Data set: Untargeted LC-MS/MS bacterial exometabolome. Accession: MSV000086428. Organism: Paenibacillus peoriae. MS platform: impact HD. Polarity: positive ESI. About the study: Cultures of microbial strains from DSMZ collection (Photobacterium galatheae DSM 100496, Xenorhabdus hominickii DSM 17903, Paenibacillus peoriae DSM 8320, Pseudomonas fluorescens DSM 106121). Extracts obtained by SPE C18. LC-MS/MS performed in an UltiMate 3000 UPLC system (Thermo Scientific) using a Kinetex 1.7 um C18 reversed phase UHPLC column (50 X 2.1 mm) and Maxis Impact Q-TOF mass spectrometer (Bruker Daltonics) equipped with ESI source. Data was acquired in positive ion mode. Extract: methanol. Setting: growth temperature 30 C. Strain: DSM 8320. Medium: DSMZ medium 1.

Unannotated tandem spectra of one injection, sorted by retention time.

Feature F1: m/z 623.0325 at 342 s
393.961:18
413.969:9
415.963:13
455.980:17
475.987:16
477.984:34
540.003:82
541.006:13
558.013:32
623.033:100

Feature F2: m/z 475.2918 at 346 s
128.915:8
228.960:7
251.026:100
252.029:16
307.094:92
308.094:15
363.161:70
364.165:25
419.227:11
475.299:5

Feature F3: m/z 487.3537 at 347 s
104.950:12
123.006:5
186.966:5
268.978:5
307.087:5
485.104:21
485.299:5
487.358:100

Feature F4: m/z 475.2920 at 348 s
104.951:7
186.970:6
228.960:22
251.025:100
252.031:9
307.094:82
308.101:12
363.159:93
364.167:13
419.225:6

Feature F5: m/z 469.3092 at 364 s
80.898:6
107.925:5
123.002:9
184.858:20
186.968:6
222.943:8
353.260:6
469.307:100

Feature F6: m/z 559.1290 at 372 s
184.858:6
223.038:10
225.030:8
228.962:12
299.045:10
301.194:42
302.046:7
357.053:10
557.428:7
559.130:100

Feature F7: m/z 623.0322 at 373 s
393.963:17
413.966:13
415.961:9
455.982:12
475.989:13
477.982:26
540.003:77
541.002:8
558.018:23
623.031:100

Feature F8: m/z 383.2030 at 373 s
104.946:10
134.967:8
184.860:28
231.076:5
301.196:100
302.201:15
307.130:5

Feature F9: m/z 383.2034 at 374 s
134.965:5
181.053:8
184.860:10
299.112:8
301.196:100
302.199:20

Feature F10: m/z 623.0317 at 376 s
351.947:9
393.959:18
413.970:9
415.963:10
455.980:14
475.987:13
477.984:33
540.004:72
558.015:27
623.033:100

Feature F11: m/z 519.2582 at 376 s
123.002:2
162.875:2
184.860:5
186.965:1
211.069:2
266.971:1
461.357:2
516.396:3
517.379:3
519.257:100

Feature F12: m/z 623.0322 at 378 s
393.959:14
413.966:10
415.964:12
455.982:13
475.990:16
477.983:32
540.003:83
541.007:11
558.015:26
623.033:100

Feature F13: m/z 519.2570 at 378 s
104.950:4
123.080:3
128.914:3
184.859:4
186.970:4
381.293:3
417.333:5
517.341:2
517.388:2
519.259:100

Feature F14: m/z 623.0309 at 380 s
393.963:11
413.970:10
415.964:11
455.978:12
475.990:19
477.986:28
540.003:71
541.006:11
558.011:31
623.032:100

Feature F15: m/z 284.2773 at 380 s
69.019:6
88.029:10
102.049:20
116.067:6
124.050:5
130.088:5
284.277:100

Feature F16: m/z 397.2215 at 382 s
104.949:6
184.856:4
209.054:5
251.101:4
315.211:100
316.215:20

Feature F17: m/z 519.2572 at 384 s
104.949:4
123.076:2
128.914:2
184.859:3
186.970:2
381.285:3
431.358:2
461.349:2
517.406:3
519.258:100

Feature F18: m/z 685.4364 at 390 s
184.862:11
266.870:3
284.794:5
346.779:3
519.258:14
520.253:4
533.431:5
683.430:4
685.439:100

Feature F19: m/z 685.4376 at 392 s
163.980:4
184.860:9
185.858:3
186.965:3
337.093:3
346.779:7
446.709:3
519.254:9
520.257:3
685.439:100

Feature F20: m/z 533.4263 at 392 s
181.056:3
184.860:14
186.965:3
228.962:3
244.822:2
337.090:3
363.160:3
431.354:5
531.373:3
533.428:100

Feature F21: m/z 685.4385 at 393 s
184.862:3
233.088:2
340.150:2
342.789:2
346.777:2
519.258:10
520.263:5
549.486:2
575.504:2
685.438:100

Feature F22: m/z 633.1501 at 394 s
223.040:6
286.988:7
299.048:7
300.046:5
301.044:7
329.229:7
355.058:9
356.056:8
357.058:7
633.151:100

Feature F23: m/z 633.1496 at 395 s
184.861:8
223.043:5
301.045:8
329.226:15
355.057:5
357.055:21
371.095:5
631.392:6
631.451:6
633.150:100

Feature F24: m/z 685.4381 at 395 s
184.860:3
231.039:2
284.796:2
285.805:1
346.779:4
519.258:8
520.258:2
683.431:2
683.476:1
685.437:100

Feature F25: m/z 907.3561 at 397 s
247.149:1
515.192:1
886.364:1
887.393:1
907.357:100

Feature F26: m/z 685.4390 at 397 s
184.863:3
308.137:1
325.152:1
519.260:8
523.467:1
683.410:1
685.438:100

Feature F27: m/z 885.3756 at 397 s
119.046:66
571.163:8
649.209:19
689.245:20
690.249:9
767.293:56
768.294:24
807.324:34
808.332:17
885.374:100

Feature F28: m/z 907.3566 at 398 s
119.046:1
247.145:1
446.715:1
515.189:1
519.263:1
767.507:1
768.274:1
768.485:1
886.390:1
907.357:100

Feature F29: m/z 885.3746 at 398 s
119.046:51
649.213:15
689.246:27
690.249:11
729.275:13
767.294:62
768.302:19
807.320:47
808.334:21
885.373:100

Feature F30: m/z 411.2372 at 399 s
104.950:9
184.861:34
185.864:6
193.050:5
269.114:5
329.229:100
330.231:17
409.208:6

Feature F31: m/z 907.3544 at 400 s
124.051:1
198.949:2
247.145:6
284.796:2
685.426:1
767.485:3
789.523:1
907.357:100

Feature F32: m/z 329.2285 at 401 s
82.896:5
123.003:5
139.037:7
184.861:100
185.860:15
186.195:12
326.370:14
327.169:6
327.365:18
329.227:10

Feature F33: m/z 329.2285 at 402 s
123.003:6
123.043:5
184.860:100
185.861:13
186.192:5
197.049:4
326.368:5
327.217:5
327.367:16
329.228:5

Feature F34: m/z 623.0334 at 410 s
184.860:10
393.964:14
413.970:11
455.982:16
475.990:13
477.983:29
540.002:87
541.000:13
558.014:23
623.031:100

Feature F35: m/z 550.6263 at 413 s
128.913:1
181.051:1
184.860:11
185.861:2
244.820:2
298.328:2
299.334:2
346.776:6
547.457:2
550.626:100

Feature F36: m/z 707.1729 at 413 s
184.861:6
284.991:3
301.045:3
355.059:3
357.056:5
446.708:3
495.261:3
551.328:3
552.505:3
707.173:100

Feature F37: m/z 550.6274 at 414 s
123.007:3
184.860:16
185.859:2
202.876:2
242.827:3
266.870:4
347.781:2
363.156:2
547.351:2
550.627:100

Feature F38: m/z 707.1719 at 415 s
184.862:10
284.796:4
299.044:10
357.052:6
447.707:4
551.315:5
551.497:8
608.404:5
663.458:5
707.171:100

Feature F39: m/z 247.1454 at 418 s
80.900:5
83.015:4
104.949:6
107.019:7
107.925:6
124.048:100
148.053:26
165.084:9
184.859:11
189.086:5

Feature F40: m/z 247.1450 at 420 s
80.899:5
83.013:7
107.017:8
107.924:8
124.048:100
125.051:7
148.051:19
184.861:21

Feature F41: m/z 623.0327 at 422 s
184.860:24
331.936:10
393.961:19
455.976:15
475.985:18
477.983:45
540.002:86
541.006:14
558.008:29
623.033:100

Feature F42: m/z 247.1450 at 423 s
80.899:6
104.949:6
107.017:8
107.924:5
124.047:100
125.053:11
148.052:36
165.083:9
184.861:21
189.085:6

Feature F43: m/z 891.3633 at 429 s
184.860:1
415.135:2
416.139:1
517.348:1
748.471:1
891.361:100

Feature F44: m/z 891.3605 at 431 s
184.861:1
415.134:4
416.134:2
499.195:1
891.360:100

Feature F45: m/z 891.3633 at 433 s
176.033:1
184.860:1
226.861:1
284.797:1
295.135:1
346.782:1
349.194:1
391.298:1
415.134:4
891.360:100

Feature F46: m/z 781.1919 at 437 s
116.105:10
118.084:6
184.859:10
186.968:7
223.041:7
357.059:7
366.803:8
519.261:9
587.546:7
781.192:100

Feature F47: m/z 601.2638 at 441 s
104.951:6
176.044:4
184.861:8
185.859:4
284.795:8
519.258:100
520.261:27
521.266:5
599.267:4
599.491:7

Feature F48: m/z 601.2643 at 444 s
123.003:3
184.861:4
186.968:4
266.875:4
519.257:100
520.261:27
521.257:4
599.307:3
599.486:4

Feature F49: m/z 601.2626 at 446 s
104.949:7
107.924:5
184.859:9
337.096:5
519.257:100
520.262:35
521.269:5
599.494:4

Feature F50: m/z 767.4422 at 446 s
102.084:13
184.861:10
198.950:5
423.178:6
519.256:9
625.521:6
685.439:100
686.440:74
687.446:15
765.464:9

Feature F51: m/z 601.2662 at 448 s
104.949:5
184.861:8
186.966:7
197.049:3
337.089:6
519.258:100
520.261:43
521.267:6
599.452:3
599.504:10

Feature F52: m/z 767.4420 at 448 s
102.084:10
123.003:4
165.055:5
184.861:8
519.262:13
685.441:100
686.443:45
687.447:13
765.425:10
765.513:5

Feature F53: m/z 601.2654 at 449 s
104.950:5
132.952:3
184.859:4
266.881:3
519.256:100
520.260:28
521.264:6

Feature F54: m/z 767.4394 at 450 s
102.085:6
104.951:4
198.948:7
519.256:6
587.555:4
685.438:100
686.442:51
687.444:10
765.412:6
765.456:8

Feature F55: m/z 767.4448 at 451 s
102.086:13
104.949:6
198.948:9
519.259:10
524.314:9
685.438:100
686.441:50
687.447:12
764.528:4
765.414:5

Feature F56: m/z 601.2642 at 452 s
104.949:4
184.862:9
186.969:8
284.797:6
519.258:100
520.261:35
521.261:5
599.340:5
599.445:4
599.497:8

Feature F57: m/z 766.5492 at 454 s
102.083:7
104.948:6
144.033:4
519.258:6
524.315:18
525.318:5
685.439:84
686.442:30
687.446:6
766.548:100

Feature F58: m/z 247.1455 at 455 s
80.902:5
83.013:7
107.018:9
124.048:100
125.054:9
148.052:23
166.977:14
184.860:18

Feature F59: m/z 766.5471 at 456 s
100.068:3
102.085:4
226.043:3
519.259:3
524.319:15
525.321:4
685.435:42
686.443:20
687.449:2
766.548:100

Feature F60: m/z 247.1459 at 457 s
80.898:6
104.949:5
107.018:6
124.048:100
125.053:7
148.052:21
165.083:15
166.976:6
184.859:10
189.086:7

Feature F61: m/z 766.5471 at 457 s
100.066:4
102.084:7
184.858:4
519.254:6
524.317:15
525.319:5
685.436:79
686.439:34
687.447:12
766.545:100

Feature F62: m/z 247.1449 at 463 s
83.013:6
104.950:13
107.018:10
124.048:100
148.053:22
149.052:5
165.082:20

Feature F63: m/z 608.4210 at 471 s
104.949:3
123.002:4
184.857:3
186.968:3
197.053:2
282.257:2
309.116:2
337.098:2
605.414:3
608.421:100

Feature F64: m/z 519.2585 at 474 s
104.950:4
123.077:2
221.061:1
293.123:1
323.129:1
437.191:2
444.378:1
517.370:3
517.451:2
519.259:100

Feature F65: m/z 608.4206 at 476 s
104.951:3
123.006:3
184.861:3
186.965:2
209.052:2
267.100:2
605.423:2
605.532:2
606.688:2
608.421:100

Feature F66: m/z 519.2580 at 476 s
104.948:2
123.077:3
137.023:2
158.935:1
184.857:2
186.968:2
437.195:1
446.387:1
517.366:3
519.258:100

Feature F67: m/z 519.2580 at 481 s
104.946:1
123.076:2
176.038:2
181.053:2
184.864:1
437.212:1
517.257:3
517.343:2
517.368:3
519.257:100

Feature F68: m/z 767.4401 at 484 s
102.085:9
123.003:4
198.948:4
341.147:4
519.257:4
685.438:100
686.444:46
687.443:12

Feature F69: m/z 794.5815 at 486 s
130.124:2
132.950:2
138.016:2
198.943:2
524.314:9
525.320:2
552.352:7
553.355:2
792.581:1
794.581:100

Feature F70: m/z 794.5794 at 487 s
104.949:6
130.123:5
138.017:3
159.007:3
254.954:3
524.313:11
525.320:3
526.316:4
552.358:4
794.578:100

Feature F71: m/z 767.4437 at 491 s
102.083:13
104.063:5
146.968:4
519.260:8
683.433:3
685.437:100
686.439:37
687.445:18
765.419:6

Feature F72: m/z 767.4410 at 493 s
102.084:10
685.436:100
686.444:43
687.440:10

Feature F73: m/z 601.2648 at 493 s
104.949:7
123.002:6
176.034:6
186.966:10
519.258:100
520.259:28
521.264:8
599.329:6
599.462:6
599.536:17

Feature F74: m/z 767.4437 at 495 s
102.083:10
685.438:100
686.442:52
687.445:11

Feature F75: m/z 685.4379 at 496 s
685.438:100

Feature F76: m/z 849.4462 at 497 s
104.950:4
186.967:4
685.437:100
686.442:42
687.445:11

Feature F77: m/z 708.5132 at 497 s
495.262:73
496.266:27
551.326:99
552.329:40
553.334:20
607.394:100
608.392:58
663.456:86
664.459:46
665.461:18

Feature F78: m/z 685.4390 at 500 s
685.439:100

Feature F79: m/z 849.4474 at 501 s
186.967:4
685.439:100
686.442:46
687.447:12

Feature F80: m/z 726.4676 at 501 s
685.439:100
686.443:49
687.446:11

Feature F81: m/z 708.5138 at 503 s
439.199:11
495.264:72
496.267:15
551.327:94
552.330:34
607.392:100
608.397:52
609.398:14
663.455:78
664.463:40

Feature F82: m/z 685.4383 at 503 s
685.438:100

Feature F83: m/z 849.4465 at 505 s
104.950:3
186.967:4
685.437:100
686.441:44
687.448:10

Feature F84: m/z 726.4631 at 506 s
685.436:100
686.440:48
687.443:11

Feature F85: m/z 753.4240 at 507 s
88.064:10
495.264:3
607.394:3
685.437:100
686.442:50
687.443:11

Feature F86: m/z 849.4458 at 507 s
104.950:5
186.967:5
685.435:100
686.440:48
687.442:10

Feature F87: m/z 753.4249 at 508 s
88.065:11
551.336:3
685.438:100
686.440:36
687.445:8

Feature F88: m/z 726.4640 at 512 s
685.437:100
686.441:49
687.443:11

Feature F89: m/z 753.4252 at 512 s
88.066:17
551.322:4
607.399:4
663.462:4
685.437:100
686.439:47
687.442:13

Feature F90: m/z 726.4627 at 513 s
685.436:100
686.440:50
687.443:11

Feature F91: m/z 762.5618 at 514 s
83.037:4
100.068:24
102.084:21
103.088:3
551.325:5
607.388:5
608.392:3
663.457:6
685.436:100
686.435:12

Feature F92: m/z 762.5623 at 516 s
100.067:33
102.084:23
104.064:5
551.321:6
607.394:11
663.458:10
664.462:5
685.438:100
686.432:15
760.580:4

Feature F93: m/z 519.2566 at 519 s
132.950:2
181.053:2
186.969:3
255.102:2
381.178:2
415.234:2
459.301:3
517.279:2
517.367:4
519.257:100

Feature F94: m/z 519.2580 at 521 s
104.948:2
175.005:2
179.073:2
186.965:3
291.102:2
437.179:2
517.296:2
517.349:4
517.404:3
519.258:100

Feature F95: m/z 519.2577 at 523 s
123.001:4
123.079:2
132.949:2
175.008:2
181.056:3
251.104:2
517.232:2
517.345:5
517.385:4
519.257:100

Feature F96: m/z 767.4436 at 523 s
102.084:12
103.086:3
685.438:100
686.440:44
687.446:10
765.422:6

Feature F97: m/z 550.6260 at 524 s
123.003:1
181.050:1
193.056:1
211.068:1
233.089:1
237.088:1
255.098:1
293.116:1
298.331:3
550.627:100

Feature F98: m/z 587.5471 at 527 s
181.053:5
193.051:3
237.085:4
283.098:4
355.915:5
519.267:5
565.912:6
585.455:4
585.530:7
587.548:100

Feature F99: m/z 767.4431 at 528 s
100.068:4
102.084:18
104.950:6
123.000:3
525.851:3
685.436:100
686.440:40
687.442:10
703.457:3
765.433:4

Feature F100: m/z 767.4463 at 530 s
100.068:4
102.085:16
179.038:4
293.122:5
685.438:100
686.442:50
687.442:14
765.419:6

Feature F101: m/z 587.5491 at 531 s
177.060:4
196.964:4
255.100:6
312.131:4
329.141:5
561.923:3
565.910:5
585.420:3
585.530:11
587.547:100

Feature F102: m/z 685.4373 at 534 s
685.437:100

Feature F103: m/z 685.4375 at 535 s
685.437:100

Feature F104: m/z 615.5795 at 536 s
123.004:3
255.098:2
311.132:2
559.523:3
560.533:3
613.337:4
613.428:2
613.506:2
613.554:4
615.581:100

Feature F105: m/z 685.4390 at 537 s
685.439:100

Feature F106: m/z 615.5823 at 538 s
123.003:4
175.002:3
181.053:3
253.089:2
327.142:2
329.142:2
559.513:3
613.368:2
613.555:4
615.581:100

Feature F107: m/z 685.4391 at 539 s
685.439:100

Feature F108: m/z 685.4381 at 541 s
519.257:1
685.439:100

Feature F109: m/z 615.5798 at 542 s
123.004:2
176.038:2
181.054:2
186.966:4
195.070:2
235.969:2
355.161:2
613.359:4
613.553:3
615.580:100

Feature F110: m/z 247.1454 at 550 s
80.900:6
104.948:13
124.048:100
125.050:7
148.054:29
166.977:6
184.863:17
189.085:4

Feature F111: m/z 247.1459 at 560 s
80.900:4
83.013:3
104.950:5
107.020:5
124.048:100
125.051:4
148.053:24
149.058:3
165.083:10

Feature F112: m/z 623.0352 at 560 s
214.943:17
228.961:100
392.983:14
393.961:26
413.967:14
475.989:18
477.985:32
540.002:69
558.014:31
623.033:77

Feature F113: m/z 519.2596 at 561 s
104.949:55
186.967:51
187.972:20
188.940:13
214.944:12
228.961:57
268.981:15
269.985:13
353.074:11
519.259:100

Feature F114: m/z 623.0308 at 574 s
331.938:9
393.960:15
413.969:10
455.980:10
475.987:15
477.986:31
540.004:88
541.005:10
558.014:29
623.032:100

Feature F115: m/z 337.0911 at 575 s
70.014:26
84.033:18
110.030:100
120.041:21
129.064:28
147.079:33
244.143:26
274.953:19
292.968:46
337.092:35

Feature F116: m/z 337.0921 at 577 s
70.014:22
84.033:25
98.931:26
110.030:100
116.945:24
134.960:22
147.078:26
244.144:29
274.957:25
292.969:68

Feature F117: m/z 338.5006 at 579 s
70.014:18
110.029:100
120.041:17
129.064:23
130.048:19
147.079:39
217.109:20
244.144:80
274.957:22
292.969:81

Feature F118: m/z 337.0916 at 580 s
70.013:22
84.033:23
98.931:27
110.030:100
116.945:22
129.065:40
147.079:26
244.144:41
274.956:32
292.968:78
